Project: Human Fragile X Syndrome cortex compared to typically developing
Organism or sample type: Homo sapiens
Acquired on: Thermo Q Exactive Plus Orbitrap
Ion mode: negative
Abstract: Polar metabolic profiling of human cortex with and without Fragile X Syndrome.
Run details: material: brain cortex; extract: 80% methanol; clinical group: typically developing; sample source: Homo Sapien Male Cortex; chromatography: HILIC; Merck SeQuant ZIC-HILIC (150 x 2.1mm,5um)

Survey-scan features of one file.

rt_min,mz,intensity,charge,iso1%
3.76,133.059,4.2e4,-,-
3.76,165.077,4.2e4,-,-
3.78,227.140,4.4e5,-,-
3.78,283.083,1.7e5,-,-
3.78,80.964,1.3e5,-,-
3.78,292.131,1.1e5,1,13
3.78,85.028,9.9e4,-,-
3.78,255.089,1.9e5,-,-
3.83,133.991,4.7e5,-,-
3.83,76.969,3.7e5,-,-
3.83,186.055,4.8e4,-,-
3.85,191.082,4.5e5,-,-
3.85,228.143,6.8e4,-,-
3.85,719.032,5.1e4,-,-
3.85,310.116,4.6e4,-,-
3.85,201.077,4.2e4,-,-
3.88,251.104,2.3e5,-,-
3.88,91.029,2.0e5,-,-
3.88,133.051,1.1e5,-,-
3.88,162.066,7.0e4,-,-
3.88,177.077,6.1e4,-,-
3.88,96.055,4.6e4,-,-
3.88,194.029,4.4e4,-,-
3.88,133.059,4.2e4,-,-
3.92,76.969,3.7e5,-,-
3.92,142.065,8.4e4,-,-
3.92,220.146,5.0e4,-,-
3.95,186.022,6.7e4,-,-
3.95,158.045,6.3e4,-,-
3.95,610.792,6.1e4,-,-
3.95,172.062,4.5e4,-,-
3.97,611.043,8.6e4,2,56
3.97,167.057,5.5e4,-,-
3.97,603.784,4.3e4,2,79
4.00,252.088,2.8e5,1,18
4.00,115.075,2.1e5,-,-
4.00,155.070,6.3e4,-,-
4.00,117.018,5.6e4,-,-
4.00,175.115,5.4e4,-,-
4.00,604.035,4.6e4,-,-
4.00,207.087,4.2e4,-,-
4.02,190.054,2.4e5,-,-
4.02,263.104,1.6e5,-,-
4.02,172.957,7.7e4,-,-
4.02,204.066,5.2e4,-,-
4.02,93.016,4.1e4,-,-
4.04,302.115,6.9e4,-,-
4.04,611.294,6.4e4,2,39
4.04,135.049,4.9e4,-,-
4.04,108.055,4.3e4,-,-
4.07,76.969,3.9e5,-,-
4.07,143.118,1.2e5,-,-
4.07,209.090,8.5e4,-,-
4.07,233.060,5.1e4,-,-
4.07,709.353,5.0e4,-,-
4.09,96.044,1.7e5,-,-
4.09,136.990,7.9e4,-,-
4.12,188.111,3.1e5,-,-
4.12,115.039,1.3e5,-,-
4.12,162.022,1.2e5,-,-
4.12,234.077,8.5e4,-,-
4.12,268.150,7.0e4,-,-
4.12,161.045,7.0e4,-,-
4.12,237.088,5.8e4,1,22
4.14,278.115,1.7e5,1,16
4.14,189.131,4.6e4,-,-
4.17,255.099,2.0e5,-,-
4.17,165.066,7.0e4,-,-
4.17,219.123,4.5e4,-,-
4.19,249.063,4.2e5,1,10
4.19,151.050,1.5e5,-,-
4.19,155.118,8.0e4,-,-
4.19,183.077,5.0e4,-,-
4.19,112.039,4.7e4,-,-
4.19,218.115,4.6e4,-,-
4.21,207.077,1.4e5,-,-
4.24,145.051,3.4e5,-,-
4.24,136.051,1.6e5,-,-
4.24,135.030,1.0e5,-,-
4.24,104.042,8.4e4,-,-
4.24,97.039,4.2e4,-,-
4.26,174.022,1.8e5,-,-
4.26,318.167,5.8e4,1,22
4.26,314.173,4.3e4,-,-
4.31,76.969,3.8e5,-,-
4.31,249.055,1.3e5,1,15
4.31,131.035,1.3e5,-,-
4.31,225.088,6.5e4,-,-
4.31,341.183,5.0e4,-,-
4.31,260.104,8.1e4,-,-
4.31,487.205,7.9e4,-,-
4.33,137.035,2.8e5,-,-
4.33,249.091,1.6e5,1,16
4.33,288.157,9.1e4,1,13
4.33,245.097,7.5e4,-,-
4.33,239.101,5.8e4,-,-
4.33,211.015,5.5e4,-,-
4.33,218.094,5.3e4,-,-
4.33,285.103,4.9e4,-,-
4.34,358.199,4.9e4,-,-
4.36,191.029,9.5e4,-,-
4.36,131.070,7.9e4,-,-
4.36,459.120,4.5e4,-,-
4.36,400.055,6.2e4,1,34
4.38,87.007,2.4e5,-,-
4.38,436.230,1.2e5,-,-
4.38,441.198,7.2e4,1,21
4.38,201.088,5.9e4,-,-
4.38,226.089,4.6e4,-,-
4.39,221.093,4.2e5,-,-
4.41,143.045,1.4e5,-,-
4.41,205.065,1.3e5,-,-
4.41,190.037,1.3e5,-,-
4.41,156.049,5.4e4,-,-
4.41,227.049,4.3e4,-,-
4.41,332.074,4.2e4,-,-
4.43,137.035,3.4e5,-,-
4.43,213.124,2.6e5,-,-
4.43,111.055,1.5e5,-,-
4.43,114.018,6.1e4,-,-
4.43,222.096,5.6e4,-,-
4.43,332.146,5.0e4,1,15
4.43,119.024,4.9e4,-,-
4.45,132.056,4.5e5,-,-
4.45,145.051,3.3e5,-,-
4.45,131.035,2.1e5,-,-
4.45,91.029,2.0e5,-,-
4.45,130.040,1.9e5,-,-
4.45,118.040,1.9e5,-,-
4.45,148.051,1.7e5,-,-
4.45,121.051,1.7e5,-,-
4.45,134.035,1.6e5,-,-
4.45,157.051,1.5e5,-,-
4.45,105.045,1.5e5,-,-
4.45,92.024,1.2e5,-,-
4.45,159.067,1.2e5,-,-
4.45,163.061,1.2e5,-,-
4.45,136.051,1.2e5,-,-
4.45,147.067,1.0e5,-,-
4.45,122.035,9.7e4,-,-
4.45,175.062,9.5e4,-,-
4.45,133.050,9.3e4,-,-
4.45,162.066,8.9e4,-,-
4.45,124.050,7.9e4,-,-
4.45,198.078,7.6e4,-,-
4.45,146.071,7.4e4,-,-
4.45,189.077,7.2e4,-,-
4.45,144.056,6.7e4,-,-
4.45,110.035,6.4e4,-,-
4.45,95.024,6.3e4,-,-
4.45,187.062,6.1e4,-,-
4.45,93.008,5.7e4,-,-
4.45,149.046,5.4e4,-,-
4.45,138.066,5.3e4,-,-
4.45,177.077,5.3e4,-,-
4.45,94.029,5.2e4,-,-
4.45,133.040,5.1e4,-,-
4.45,210.078,4.7e4,-,-
4.45,173.046,4.7e4,-,-
4.45,184.062,4.5e4,-,-
4.45,135.055,4.1e4,-,-
4.48,315.168,7.6e4,-,-
4.48,182.027,7.1e4,-,-
4.48,270.044,6.6e4,-,-
4.48,201.077,6.3e4,-,-
4.48,236.093,5.2e4,-,-
4.50,195.033,3.2e5,-,-
4.50,412.220,4.4e4,-,-
4.50,168.049,4.3e4,-,-
4.53,321.081,6.0e4,-,-
4.55,437.214,2.7e5,-,-
4.55,322.077,2.2e5,1,12
4.55,416.168,1.1e5,-,-
4.55,445.200,7.5e4,1,24
4.55,218.114,7.0e4,-,-
4.55,281.099,6.8e4,-,-
4.55,240.085,5.2e4,-,-
4.55,195.074,5.2e4,-,-
4.55,389.168,5.1e4,1,27
4.55,112.046,4.8e4,-,-
4.55,137.060,4.5e4,-,-
4.57,155.001,4.4e4,-,-
4.60,146.081,2.1e5,-,-
4.60,251.079,1.5e5,1,15
4.60,244.100,7.5e4,-,-
4.60,112.054,6.7e4,-,-
4.60,438.218,6.4e4,-,-
4.60,376.082,5.0e4,1,18
4.62,122.034,6.2e4,-,-
4.62,107.024,6.1e4,-,-
4.62,231.098,5.9e4,-,-
4.62,144.056,5.8e4,-,-
4.62,149.046,4.3e4,-,-
4.64,131.035,1.7e5,-,-
4.64,157.051,1.6e5,-,-
4.64,118.040,1.6e5,-,-
4.64,91.029,1.5e5,-,-
4.64,113.047,1.3e5,-,-
4.64,220.107,9.9e4,-,-
4.64,162.066,7.2e4,-,-
4.64,164.057,7.1e4,-,-
4.64,355.046,6.1e4,-,-
4.64,175.062,5.7e4,-,-
4.64,709.019,5.6e4,-,-
4.64,177.077,5.1e4,-,-
4.64,198.078,5.1e4,-,-
4.64,189.077,5.1e4,-,-
4.64,172.062,4.8e4,-,-
4.64,219.101,4.6e4,-,-
4.64,146.071,4.2e4,-,-
4.67,174.055,1.9e5,-,-
4.67,470.159,1.5e5,1,22
4.67,166.050,1.2e5,-,-
4.69,188.056,3.3e5,-,-
4.69,144.066,2.0e5,-,-
4.72,164.061,7.6e4,-,-
4.72,238.108,6.1e4,-,-
4.72,169.061,4.8e4,-,-
4.72,141.091,4.5e4,-,-
4.72,433.104,3.4e5,1,19
4.74,142.050,2.9e5,-,-
4.74,164.063,2.0e5,-,-
4.74,110.957,1.2e5,-,-
4.74,111.015,6.2e4,-,-
4.74,164.093,5.8e4,-,-
4.74,139.006,5.7e4,-,-
4.74,112.039,5.1e4,-,-
4.74,465.163,5.0e4,1,34
4.74,111.015,5.0e4,-,-
4.74,502.216,4.9e4,-,-
4.74,164.082,4.9e4,-,-
4.74,124.039,4.7e4,-,-
4.74,461.189,4.7e5,-,-
4.74,258.008,3.4e5,1,11
4.74,457.194,6.7e4,1,21
4.76,129.102,2.2e5,-,-
4.76,265.148,1.5e5,-,-
4.76,91.029,1.3e5,-,-
4.76,180.033,1.3e5,-,-
4.76,196.134,5.1e4,-,-
4.76,144.029,4.5e4,-,-
4.76,147.029,4.3e4,-,-
4.76,450.119,4.2e4,-,-
4.77,397.172,1.7e5,-,-
4.79,432.182,1.2e5,1,15
4.79,120.011,1.0e5,-,-
4.79,180.066,8.5e4,-,-
4.79,189.003,7.0e4,-,-
4.79,131.053,5.2e4,-,-
4.79,509.218,4.3e4,-,-
4.79,265.044,2.5e5,-,-
4.81,165.068,1.2e5,-,-
4.81,569.254,1.1e5,1,35
4.81,386.121,9.4e4,-,-
4.81,296.100,8.8e4,-,-
4.81,191.075,7.4e4,-,-
4.81,155.082,6.2e4,-,-
4.81,70.028,6.2e4,-,-
4.81,439.145,5.3e4,1,15
4.81,434.088,4.8e4,-,-
4.81,149.010,4.5e4,-,-
4.82,392.077,3.5e5,1,17
4.82,274.112,1.4e5,-,-
4.82,247.082,8.3e4,-,-
4.82,410.088,7.2e4,1,17
4.82,282.039,6.6e4,-,-
4.82,583.270,5.4e4,1,32
4.84,110.024,2.1e5,-,-
4.84,170.996,1.8e5,-,-
4.84,430.123,1.5e5,1,20
4.84,274.141,1.4e5,-,-
4.84,434.142,1.0e5,-,-
4.84,116.927,9.0e4,-,-
4.84,454.150,8.9e4,-,-
4.84,216.088,7.9e4,-,-
4.84,245.067,7.1e4,-,-
4.84,351.133,6.5e4,1,17
4.84,163.039,6.2e4,-,-
4.84,219.044,6.2e4,-,-
4.84,541.223,4.4e4,1,43
4.86,196.028,3.6e5,-,-
4.86,200.056,2.0e5,-,-
4.86,481.194,1.2e5,-,-
4.86,509.114,1.0e5,-,-
4.86,190.017,1.0e5,-,-
4.86,304.152,6.7e4,-,-
4.86,525.184,6.2e4,-,-
4.86,140.034,6.0e4,-,-
4.86,122.024,4.8e4,-,-
4.86,309.110,4.6e4,-,-
4.86,198.113,4.1e4,-,-
4.88,425.121,4.1e5,-,-
4.88,488.200,2.9e5,1,22
4.88,235.076,1.6e5,-,-
4.88,281.114,1.6e5,-,-
4.88,555.239,1.1e5,1,34
4.88,497.201,1.1e5,-,-
4.88,156.066,8.5e4,-,-
4.88,307.062,8.5e4,-,-
4.88,152.034,7.9e4,-,-
4.88,443.075,6.1e4,-,-
4.88,107.043,6.1e4,-,-
4.88,164.083,5.8e4,-,-
4.88,147.066,5.4e4,-,-
4.88,422.088,5.3e4,-,-
4.88,82.040,5.1e4,-,-
4.88,144.056,4.4e4,-,-
4.88,198.078,4.4e4,-,-
4.88,93.008,4.2e4,-,-
4.89,329.021,2.0e5,-,-
4.91,135.044,1.0e5,-,-
4.91,443.142,7.2e4,-,-
4.91,591.106,5.7e4,-,-
4.91,164.140,4.6e4,-,-
4.93,131.090,2.5e5,-,-
4.93,113.023,9.7e4,-,-
4.93,419.168,7.4e4,-,-
4.93,479.146,7.1e4,-,-
4.93,174.040,6.0e4,-,-
4.93,133.050,5.2e4,-,-
4.94,322.092,9.6e4,1,15
4.94,426.124,8.1e4,1,16
4.95,245.078,3.0e5,1,12
4.95,112.016,9.8e4,-,-
4.95,269.067,9.4e4,-,-
4.95,261.109,6.4e4,-,-
4.95,161.064,5.7e4,-,-
4.95,341.039,4.9e4,-,-
4.95,165.018,4.8e4,-,-
4.95,288.120,4.7e4,-,-
4.96,448.177,1.7e5,1,20
4.96,226.119,5.2e4,-,-
4.98,140.071,5.5e4,-,-
4.98,417.057,4.6e4,-,-
4.98,229.052,1.3e5,1,8
4.98,245.047,4.8e4,-,-
5.00,401.083,2.5e5,1,14
5.00,404.131,1.5e5,1,17
5.00,189.064,1.0e5,-,-
5.00,425.014,9.9e4,-,-
5.00,200.061,9.7e4,-,-
5.00,279.068,8.3e4,-,-
5.00,213.186,5.3e4,-,-
5.00,228.056,4.5e4,-,-
5.00,77.968,4.2e4,-,-
5.03,333.094,9.5e4,-,-
5.03,387.122,7.5e4,-,-
5.03,95.979,6.8e4,-,-
5.03,559.104,4.8e4,-,-
5.03,342.083,3.3e5,-,-
5.05,437.068,4.2e5,1,18
5.05,206.049,1.0e5,-,-
5.05,154.086,7.0e4,-,-
5.05,104.042,4.8e4,-,-
5.05,918.985,4.7e4,-,-
5.05,436.071,1.2e5,-,-
5.07,331.114,1.0e5,-,-
5.07,497.135,7.4e4,-,-
5.07,84.008,6.3e4,-,-
5.07,343.085,5.5e4,-,-
5.07,107.049,5.2e4,-,-
5.10,71.012,3.6e5,-,-
5.10,89.013,3.2e5,-,-
5.10,254.134,2.1e5,-,-
5.10,130.040,1.7e5,-,-
5.10,121.051,1.6e5,-,-
5.10,342.099,1.0e5,-,-
5.10,81.044,8.7e4,-,-
5.10,231.068,6.9e4,-,-
5.10,135.045,6.4e4,-,-
5.10,185.117,5.3e4,-,-
5.12,135.024,4.2e5,-,-
5.12,343.095,2.7e5,1,15
5.12,481.158,5.4e4,-,-
5.14,279.099,2.2e5,1,12
5.14,74.023,1.8e5,-,-
5.14,130.080,1.3e5,-,-
5.14,101.023,1.1e5,-,-
5.14,72.992,1.1e5,-,-
5.14,291.109,7.3e4,-,-
5.14,158.015,6.3e4,-,-
5.17,189.064,3.9e5,-,-
5.17,281.126,9.0e4,1,10
5.17,135.040,8.4e4,-,-
5.17,290.115,6.8e4,-,-
5.17,228.205,6.3e4,-,-
5.17,154.086,6.1e4,-,-
5.17,350.109,5.2e4,-,-
5.17,141.091,4.8e4,-,-
5.17,254.128,4.7e4,-,-
5.17,131.070,4.7e4,-,-
5.17,259.082,4.5e4,-,-
5.17,343.104,4.3e4,-,-
5.19,83.024,4.3e5,-,-
5.19,250.039,2.6e5,-,-
5.19,120.056,1.7e5,-,-
5.19,105.045,1.6e5,-,-
5.19,276.102,1.4e5,-,-
5.19,173.082,1.1e5,-,-
5.19,345.178,8.9e4,1,14
